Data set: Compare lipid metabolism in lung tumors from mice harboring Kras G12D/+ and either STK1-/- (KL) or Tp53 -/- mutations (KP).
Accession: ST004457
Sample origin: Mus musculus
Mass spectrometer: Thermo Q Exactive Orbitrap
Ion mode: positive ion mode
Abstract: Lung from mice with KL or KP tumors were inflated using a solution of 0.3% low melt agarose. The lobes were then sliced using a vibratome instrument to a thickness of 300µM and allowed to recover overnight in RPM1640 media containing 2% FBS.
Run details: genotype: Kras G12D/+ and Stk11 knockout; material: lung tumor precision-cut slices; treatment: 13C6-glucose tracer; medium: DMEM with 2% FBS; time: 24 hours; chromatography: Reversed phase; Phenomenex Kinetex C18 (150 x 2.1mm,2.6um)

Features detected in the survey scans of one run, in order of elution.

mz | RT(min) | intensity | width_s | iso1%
946.844 | 16.99 | 9.5e5 | 26 | -
938.816 | 17.00 | 1.2e6 | 26 | -
643.621 | 17.00 | 7.0e5 | 18 | -
831.763 | 17.02 | 5.2e6 | 20 | -
760.644 | 17.02 | 8.7e5 | 11 | -
722.665 | 17.02 | 8.3e5 | 10 | -
896.718 | 17.03 | 4.5e6 | 26 | 36
509.493 | 17.03 | 9.7e5 | 10 | -
647.573 | 17.04 | 2.4e6 | 18 | -
1012.906 | 17.04 | 7.5e5 | 31 | -
939.820 | 17.04 | 7.8e5 | 18 | -
835.716 | 17.05 | 7.4e5 | 15 | -
928.813 | 17.05 | 7.3e5 | 15 | -
904.796 | 17.08 | 5.4e6 | 26 | -
578.522 | 17.09 | 1.6e6 | 27 | 22
1011.906 | 17.09 | 1.4e6 | 43 | -
1034.911 | 17.09 | 9.8e5 | 51 | -
834.791 | 17.10 | 4.5e6 | 29 | 57
601.519 | 17.10 | 3.9e6 | 23 | -
575.503 | 17.10 | 3.7e6 | 22 | 45
1731.538 | 17.10 | 3.2e6 | 16 | 115
889.804 | 17.10 | 8.7e5 | 16 | -
1736.493 | 17.10 | 2.8e6 | 19 | 119
857.760 | 17.10 | 1.7e6 | 19 | 56
739.654 | 17.10 | 1.5e6 | 11 | 68
906.802 | 17.10 | 1.2e6 | 12 | -
917.811 | 17.11 | 1.8e6 | 24 | 74
548.540 | 17.11 | 7.4e5 | 7 | -
813.686 | 17.12 | 9.0e5 | 3 | -
815.700 | 17.12 | 8.9e5 | 3 | -
851.781 | 17.12 | 6.8e5 | 6 | -
577.519 | 17.13 | 3.2e6 | 45 | -
736.645 | 17.13 | 1.1e6 | 13 | -
879.797 | 17.13 | 9.1e5 | 7 | -
761.589 | 17.13 | 6.6e5 | 11 | -
1739.503 | 17.14 | 1.0e6 | 9 | -
905.799 | 17.15 | 3.4e6 | 20 | -
888.795 | 17.15 | 1.4e6 | 30 | -
916.807 | 17.16 | 3.1e6 | 28 | -
602.522 | 17.16 | 1.8e6 | 22 | -
721.659 | 17.16 | 8.6e5 | 14 | -
531.513 | 17.16 | 7.1e5 | 8 | -
647.503 | 17.19 | 1.5e6 | 16 | 65
839.745 | 17.19 | 7.5e5 | 11 | -
598.577 | 17.19 | 7.3e5 | 8 | -
887.788 | 17.20 | 3.7e6 | 25 | -
947.845 | 17.20 | 7.3e5 | 21 | -
896.769 | 17.22 | 5.1e6 | 3 | 64
922.785 | 17.22 | 5.1e6 | 3 | -
850.776 | 17.22 | 3.8e6 | 3 | -
822.755 | 17.22 | 3.1e6 | 3 | 60
920.771 | 17.22 | 8.5e5 | 5 | 70
839.779 | 17.23 | 9.4e5 | 16 | -
720.656 | 17.24 | 4.3e6 | 19 | -
909.731 | 17.24 | 2.5e6 | 18 | -
786.659 | 17.24 | 8.0e5 | 12 | 46
886.784 | 17.24 | 5.9e6 | 26 | -
1059.914 | 17.24 | 7.4e5 | 34 | -
937.699 | 17.24 | 7.1e5 | 26 | -
1010.902 | 17.27 | 1.3e6 | 52 | -
841.725 | 17.27 | 9.2e5 | 21 | 82
910.735 | 17.28 | 1.6e6 | 17 | -
936.801 | 17.29 | 2.1e6 | 27 | 76
1058.911 | 17.30 | 9.4e5 | 41 | -
561.524 | 17.31 | 7.8e5 | 21 | -
931.851 | 17.31 | 4.0e6 | 36 | -
723.605 | 17.31 | 2.3e6 | 17 | 68
915.741 | 17.31 | 1.1e6 | 16 | -
984.895 | 17.32 | 7.0e6 | 57 | -
1008.895 | 17.32 | 4.7e6 | 50 | 80
1024.832 | 17.32 | 2.7e6 | 28 | 82
980.776 | 17.32 | 1.1e6 | 31 | -
855.763 | 17.34 | 1.8e6 | 18 | -
930.846 | 17.35 | 6.6e6 | 38 | -
986.902 | 17.35 | 1.8e6 | 42 | -
979.772 | 17.38 | 1.7e6 | 23 | -
1026.838 | 17.39 | 8.8e5 | 28 | -
916.746 | 17.39 | 7.3e5 | 20 | 38
1002.848 | 17.40 | 2.1e6 | 33 | -
839.686 | 17.40 | 7.3e5 | 12 | -
985.898 | 17.41 | 4.8e6 | 54 | -
1000.828 | 17.41 | 3.0e6 | 23 | 64
854.759 | 17.41 | 2.6e6 | 20 | -
945.730 | 17.41 | 2.2e6 | 31 | -
806.759 | 17.42 | 5.7e6 | 19 | 52
977.826 | 17.42 | 1.5e6 | 28 | -
954.811 | 17.43 | 1.4e6 | 20 | -
932.856 | 17.44 | 1.5e6 | 36 | -
930.760 | 17.45 | 5.7e6 | 32 | 33
765.670 | 17.45 | 1.1e6 | 15 | 50
1003.773 | 17.45 | 7.8e5 | 19 | -
946.734 | 17.47 | 1.5e6 | 30 | -
962.852 | 17.47 | 7.8e5 | 24 | 71
1004.864 | 17.48 | 2.7e6 | 27 | 72
955.816 | 17.50 | 9.4e5 | 24 | 41
978.848 | 17.51 | 4.4e6 | 30 | 70
1003.852 | 17.51 | 1.6e6 | 46 | -
891.820 | 17.51 | 1.3e6 | 25 | -
907.772 | 17.51 | 1.0e6 | 21 | -
966.823 | 17.51 | 9.3e5 | 31 | -
